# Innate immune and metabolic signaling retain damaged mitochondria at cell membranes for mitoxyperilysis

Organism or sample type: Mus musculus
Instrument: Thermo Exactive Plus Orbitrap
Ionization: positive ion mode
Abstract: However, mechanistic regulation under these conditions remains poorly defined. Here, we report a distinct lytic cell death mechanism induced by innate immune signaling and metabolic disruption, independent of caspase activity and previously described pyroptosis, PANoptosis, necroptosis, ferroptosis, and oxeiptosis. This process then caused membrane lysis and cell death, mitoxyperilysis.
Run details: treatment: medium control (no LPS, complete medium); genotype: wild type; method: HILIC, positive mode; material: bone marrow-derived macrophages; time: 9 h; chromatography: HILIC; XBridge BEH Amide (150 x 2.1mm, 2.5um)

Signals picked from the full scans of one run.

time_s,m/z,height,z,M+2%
962,495.0424,9.0e5,-,-
962,739.0324,8.4e5,-,-
962,862.0351,8.2e5,2,-
962,700.9931,7.5e5,-,-
962,657.0298,7.5e5,-,-
962,126.9741,7.2e5,-,-
962,649.0014,7.1e5,-,-
962,741.0499,6.4e5,-,-
962,545.0180,6.3e5,-,-
962,463.0145,6.0e5,-,-
962,709.0211,5.9e5,-,-
962,854.5086,5.8e5,-,-
962,363.0006,5.7e5,-,-
962,780.0327,5.7e5,2,-
962,290.9796,5.6e5,-,-
962,536.9887,5.4e5,-,-
962,445.0035,5.4e5,-,-
962,527.0073,5.3e5,-,-
962,873.0264,5.3e5,-,-
962,682.0186,5.1e5,-,-
962,636.9740,4.7e5,2,-
962,413.0389,4.5e5,-,-
962,864.9981,4.4e5,-,-
962,454.9855,4.4e5,-,-
962,513.9711,4.2e5,-,-
962,821.5366,4.1e5,-,-
962,226.9874,4.0e5,-,-
962,668.0214,3.9e5,-,-
962,832.0267,3.8e5,-,-
962,895.5099,3.8e5,-,-
962,609.0101,3.7e5,-,-
962,391.0572,3.6e5,-,-
962,791.0241,3.6e5,2,-
962,841.9800,2.8e5,-,-
962,247.0160,2.8e5,-,-
964,679.5128,1.2e6,-,-
964,813.5075,7.2e5,-,-
964,618.9896,6.8e5,-,-
964,280.9976,6.5e5,-,-
964,595.9734,6.3e5,-,-
964,207.0237,5.2e5,-,-
964,98.5119,5.0e5,-,-
964,731.5055,4.9e5,-,-
964,208.9769,3.6e5,-,-
964,698.0297,3.2e5,-,-
966,278.9531,1.1e6,-,-
966,442.9589,6.0e5,-,-
966,195.0989,5.2e5,-,-
966,688.9664,4.3e5,-,-
966,770.9689,2.9e5,-,-
966,123.0027,2.8e5,-,-
969,268.8827,5.7e5,-,-
969,105.0209,3.7e5,-,-
969,271.1872,2.9e5,-,-
971,734.0843,3.8e6,2,-
971,809.0512,3.4e6,-,-
971,727.0486,3.2e6,-,-
971,768.0492,3.0e6,2,-
971,695.0883,1.8e6,-,-
971,104.1069,1.5e6,-,-
971,645.0462,1.4e6,-,-
971,693.5839,1.3e6,-,-
971,686.5483,9.2e5,-,-
971,587.0370,6.3e5,-,-
971,892.0560,6.0e5,-,-
971,817.5902,5.7e5,-,-
971,211.1051,4.3e5,-,-
971,751.0405,4.2e5,-,-
971,614.0786,4.1e5,-,-
973,864.1234,3.3e6,2,-
973,652.0819,2.6e6,-,-
973,324.0954,1.4e6,-,-
973,505.0340,9.0e5,-,-
973,99.0911,7.3e5,-,-
975,532.1590,3.6e6,-,-
975,477.2039,3.4e6,-,-
975,789.6582,3.2e6,1,-
975,284.0688,2.6e6,-,-
975,700.6198,2.4e6,1,-
975,830.6598,2.1e6,2,-
975,536.1144,2.1e6,2,-
975,871.6605,1.9e6,1,-
975,454.1109,1.6e6,-,-
975,341.0276,1.1e6,-,-
975,157.1334,1.0e6,-,-
975,279.0975,9.8e5,-,-
975,351.0561,8.6e5,-,-
975,67.9353,8.3e5,-,-
975,91.6215,7.4e5,-,-
975,264.0802,7.2e5,-,-
975,425.0275,4.6e5,-,-
975,125.9353,4.5e5,-,-
977,284.0658,2.7e6,-,-
977,445.1945,1.7e6,-,-
977,366.0702,8.9e5,-,-
977,208.1806,6.8e5,-,-
977,259.0720,5.8e5,-,-
977,283.1956,5.6e5,-,-
980,613.0749,2.4e6,-,-
980,775.5864,2.4e6,-,-
980,686.0467,2.3e6,1,-
980,898.0899,2.0e6,-,-
980,695.0778,1.8e6,-,-
980,857.5888,1.7e6,-,-
980,809.5528,1.4e6,-,-
980,777.0912,1.2e6,-,-
980,859.0930,7.4e5,-,-
980,669.0392,6.2e5,-,-
980,450.0744,5.4e5,-,-
980,281.0533,4.5e5,-,-
980,479.0124,3.6e5,-,-
982,850.0515,2.8e6,-,-
982,891.0537,2.4e6,-,-
982,891.5554,1.3e6,-,-
982,263.1361,6.7e5,-,-
982,148.0343,3.2e5,-,-
982,268.9497,3.0e5,-,-
984,664.9965,1.7e6,1,-
984,140.0681,1.7e6,-,-
984,425.2136,1.6e6,-,-
984,202.0683,1.4e6,-,-
984,356.0617,1.2e6,-,-
984,172.9795,8.6e5,-,-
984,299.0430,5.3e5,-,-
984,366.1958,4.8e5,-,-
984,312.0398,3.0e5,-,-
986,638.0104,2.1e6,-,-
986,203.0524,9.4e5,-,-
986,836.0078,5.0e5,-,-
986,393.2966,4.8e5,-,-
986,877.0096,4.7e5,-,-
986,64.0159,4.4e5,-,-
986,213.1458,4.2e5,-,-
986,737.9737,3.2e5,-,-
988,746.9991,1.1e6,-,-
988,181.0834,3.9e5,-,-
988,721.5172,3.9e5,-,-
988,283.0135,3.7e5,-,-
988,265.1406,2.5e5,-,-
991,761.5150,3.7e6,-,-
991,763.0184,3.3e6,1,-
991,720.5144,2.7e6,2,-
991,418.9879,2.3e6,-,-
991,500.9914,2.2e6,1,-
991,582.9938,1.8e6,-,-
991,885.0207,1.8e6,-,-
991,106.9964,1.1e6,-,-
991,885.5224,7.6e5,-,-
991,268.8810,7.4e5,-,-
991,235.0783,7.4e5,-,-
991,682.0185,6.1e5,-,-
991,104.9640,4.8e5,-,-
991,233.0868,4.8e5,-,-
991,167.1541,4.4e5,-,-
991,269.1118,4.4e5,-,-
991,749.4893,3.9e5,-,-
991,872.9950,3.3e5,-,-
991,830.0047,2.9e5,-,-
991,211.1051,2.7e5,-,-
991,409.9625,2.5e5,-,-
993,584.9823,1.1e6,-,-
993,268.8832,6.7e5,-,-
993,164.1361,6.7e5,-,-
993,257.0534,3.9e5,-,-
993,284.9715,3.2e5,-,-
993,105.0210,3.0e5,-,-
995,442.2998,5.7e5,-,-
995,203.0523,4.3e5,-,-
995,677.9743,3.8e5,-,-
995,713.0043,3.4e5,-,-
995,708.4889,2.7e5,-,-
995,90.6390,2.6e5,-,-
998,803.0183,2.3e6,-,-
998,759.9770,3.9e5,-,-
998,718.9765,3.6e5,-,-
998,299.0082,2.6e5,-,-
998,84.1235,2.5e5,-,-
1000,638.5120,7.8e5,2,-
1000,595.9735,6.9e5,2,-
1000,707.9868,6.8e5,1,-
1000,625.9835,4.3e5,1,-
1000,754.0052,3.7e5,-,-
1000,292.9588,3.1e5,-,-
1002,442.9592,3.6e6,-,-
1002,490.9625,3.5e6,1,32
1002,408.9592,3.1e6,-,-
1002,606.9651,3.0e6,-,-
1002,572.9650,2.6e6,1,37
1002,688.9666,2.5e6,-,-
1002,246.9505,2.4e6,-,-
1002,736.9707,2.2e6,-,-
1002,98.5119,2.1e6,-,-
1002,818.9739,2.1e6,1,35
1002,654.9679,2.0e6,1,34
1002,770.9690,1.9e6,-,-
1002,80.9478,1.7e6,-,-
1002,197.0007,1.4e6,-,-
1002,326.9561,1.3e6,-,-
1002,852.9719,1.3e6,-,-
1002,871.9941,1.1e6,1,-
1002,789.9918,1.1e6,1,-
1002,748.9892,9.4e5,1,-
1002,830.9926,9.4e5,1,-
1002,410.9564,8.6e5,-,-
1002,110.0200,8.1e5,-,-
1002,173.9846,6.8e5,-,-
1002,113.9636,6.8e5,-,-
1002,738.9668,6.4e5,-,-
1002,600.0175,5.5e5,-,-
1002,328.9532,5.1e5,-,-
1002,790.4933,3.6e5,2,-
1002,362.9560,3.4e5,-,-
1002,199.0011,3.3e5,-,-
1002,280.9533,3.2e5,-,-
1002,157.9746,3.0e5,-,-
1002,171.1490,3.0e5,-,-
1002,583.9976,3.0e5,-,-
1002,444.9594,2.4e5,-,-
1004,867.5154,7.4e5,1,-
1004,872.4952,4.0e5,2,-
1004,193.0833,3.7e5,-,-
1004,162.9507,3.6e5,-,-
1004,585.4840,3.2e5,-,-
1004,419.9914,3.2e5,-,-
1004,608.9905,2.8e5,-,-
1004,237.1093,2.4e5,-,-
1007,646.0074,3.4e6,1,-
1007,728.0100,2.6e6,1,-
1007,810.0129,1.6e6,-,-
1007,892.0152,1.2e6,-,-
1007,826.5152,8.3e5,-,-
1007,269.1136,7.4e5,-,-
1007,666.9864,7.3e5,-,-
1007,785.5134,6.5e5,-,-
1007,744.5121,5.7e5,-,-
1007,185.1807,5.4e5,-,-
1007,184.1024,4.8e5,-,-
1007,105.0205,4.7e5,-,-
1007,510.9757,3.9e5,-,-
1007,155.9865,3.9e5,-,-
1007,268.9508,3.7e5,-,-
1007,428.9723,3.5e5,-,-
1007,831.4935,3.4e5,-,-
1007,333.9909,3.4e5,-,-
1007,187.0620,3.2e5,-,-
1007,674.9799,2.9e5,-,-
1007,185.1422,2.6e5,-,-
1007,185.0886,2.5e5,-,-
1007,105.0037,2.4e5,-,-
1007,104.9811,2.4e5,-,-
1009,146.0187,1.6e6,-,-
1009,209.1145,8.0e5,-,-
1009,346.9692,6.1e5,-,-
1009,636.9740,5.5e5,-,-
1009,795.0071,5.3e5,-,-
1009,182.9640,5.0e5,-,-
1009,800.9793,4.0e5,-,-
1009,758.9977,3.9e5,-,-
1009,635.9948,3.9e5,-,-
1009,264.9664,3.7e5,-,-
1009,836.5096,3.1e5,-,-
1009,253.9738,2.9e5,-,-
1009,169.9856,2.7e5,-,-
1009,123.0027,2.5e5,-,-
1009,882.0014,2.4e5,-,-
1011,255.9856,2.9e5,-,-
1011,827.9930,2.4e5,-,-
1014,244.0785,1.2e6,-,-
1014,335.0938,7.6e5,-,-
1014,436.0792,5.9e5,-,-
1014,296.9924,4.9e5,-,-
1014,286.0892,4.3e5,-,-
1014,518.0828,4.3e5,-,-
1014,257.1718,3.0e5,-,-
1014,207.0989,2.8e5,-,-
1016,327.0506,3.0e6,-,-
1016,816.5288,2.4e6,-,-
1016,857.5293,2.1e6,-,-
1016,775.5266,1.8e6,2,-
1016,858.0312,8.0e5,-,-
1016,652.5238,7.7e5,-,-
1016,354.0762,7.5e5,-,-
1018,216.0216,3.2e6,-,-
1018,898.5315,1.7e6,-,-
1018,573.0595,1.3e6,-,-
1018,734.5263,1.2e6,2,-
1018,817.0303,1.1e6,-,-
1018,693.5245,1.0e6,-,-
1018,491.0569,8.5e5,-,-
1018,205.9955,3.4e5,-,-
1020,615.0804,3.3e6,1,-
1020,533.0789,3.2e6,-,-
1020,287.0695,2.6e6,-,-
1020,451.0754,1.8e6,-,-
1020,697.0831,1.7e6,-,-
1020,604.1268,1.1e6,-,-
1020,176.0294,7.4e5,-,-
1020,770.0493,6.4e5,-,-
1020,811.0512,6.2e5,2,-
1020,852.0513,4.8e5,-,-
1020,499.9829,3.6e5,-,-
1020,516.7666,3.3e5,-,-
1022,797.0395,1.5e6,2,-
1022,779.0855,1.3e6,-,-
1022,440.1206,1.3e6,-,-
1022,686.1280,9.7e5,-,-
1022,632.5326,9.1e5,2,-
1022,522.1242,8.0e5,-,-
1022,861.0880,7.1e5,-,-
1022,562.0101,5.0e5,-,-
1022,91.6218,4.4e5,-,-
1022,398.0041,4.2e5,-,-
1022,185.0492,4.1e5,-,-
1022,768.1307,3.3e5,-,-
1022,170.0324,2.4e5,-,-
1025,878.5403,3.7e6,1,-
1025,837.5382,3.5e6,1,-
1025,728.1501,3.4e6,-,-
1025,796.5380,3.4e6,1,-
1025,755.5358,3.3e6,1,-
1025,714.5353,2.6e6,1,-
1025,177.0375,2.5e6,-,-
1025,673.5334,2.2e6,-,-
1025,791.0601,2.2e6,2,-
1025,873.0631,2.2e6,2,-
1025,155.0555,2.0e6,-,-
1025,879.0419,1.8e6,-,-
1025,137.0451,1.6e6,-,-
1025,709.0578,1.6e6,1,-
1025,810.1528,1.4e6,-,-
1025,838.0399,1.4e6,2,-
1025,832.5636,1.3e6,-,-
1025,756.0377,1.3e6,-,-
1025,750.5599,1.0e6,-,-
1025,785.5829,1.0e6,-,-
1025,715.0369,9.5e5,2,-
1025,341.0430,9.3e5,-,-
1025,826.5851,8.3e5,-,-
1025,799.1977,8.1e5,-,-
1025,177.0744,7.2e5,-,-
1025,294.1804,6.7e5,-,-
1025,572.0389,6.4e5,-,-
1025,259.0402,6.0e5,-,-
1025,90.0549,5.2e5,-,-
1025,133.0737,5.1e5,-,-
1025,490.0364,5.0e5,-,-
1025,408.0332,4.9e5,-,-
1025,316.0013,4.6e5,-,-
1025,112.0367,4.3e5,-,-
1025,239.1611,3.9e5,-,-
1025,631.4966,3.1e5,-,-
1025,893.5548,2.7e5,-,-
1025,784.5130,2.5e5,-,-
1027,189.1343,1.3e6,-,-
1027,674.0351,8.1e5,-,-
1027,263.0733,5.1e5,-,-
1027,825.5160,4.2e5,-,-
1027,217.0614,3.7e5,-,-
1027,654.0415,3.3e5,-,-
1029,337.1447,3.5e6,-,-
1029,193.1310,1.4e6,1,-
1029,107.0701,1.3e6,-,-
1029,419.1479,1.1e6,-,-
1029,269.1155,6.1e5,-,-
1029,185.1818,4.7e5,-,-
1029,501.1517,4.1e5,-,-
1029,529.0226,3.0e5,-,-
1031,125.0208,3.6e6,-,-
1031,187.1188,2.5e6,-,-
1031,430.1027,1.8e6,-,-
1031,803.0183,1.4e6,-,-
1031,348.0995,1.2e6,-,-
1031,200.0681,8.2e5,-,-
1031,748.9886,6.8e5,-,-
1031,625.9837,5.4e5,-,-
1031,311.0081,4.9e5,-,-
1031,512.1062,4.9e5,-,-
1031,288.0783,4.8e5,-,-
1031,147.0027,4.5e5,-,-
1031,245.9568,3.0e5,-,-
1031,713.0049,2.6e5,-,-
1034,721.0155,7.4e5,-,-
1034,303.0530,6.4e5,-,-
1034,221.0504,5.3e5,-,-
1034,877.0099,3.9e5,-,-
1034,148.0343,3.3e5,-,-
1034,631.0641,3.2e5,-,-
1034,754.0043,3.2e5,-,-
1034,549.0626,2.8e5,-,-
1036,831.5341,1.9e6,-,-
1036,708.5292,7.7e5,-,-
1036,326.0301,7.0e5,-,-
1036,707.9869,5.7e5,-,-
1036,223.0937,2.8e5,-,-
1036,90.6390,2.4e5,-,-
1038,820.0513,2.8e6,1,9
1038,679.5126,1.6e6,-,-
1038,282.9769,1.6e6,-,-
1038,200.9744,1.4e6,-,-
1038,872.5343,1.2e6,-,-
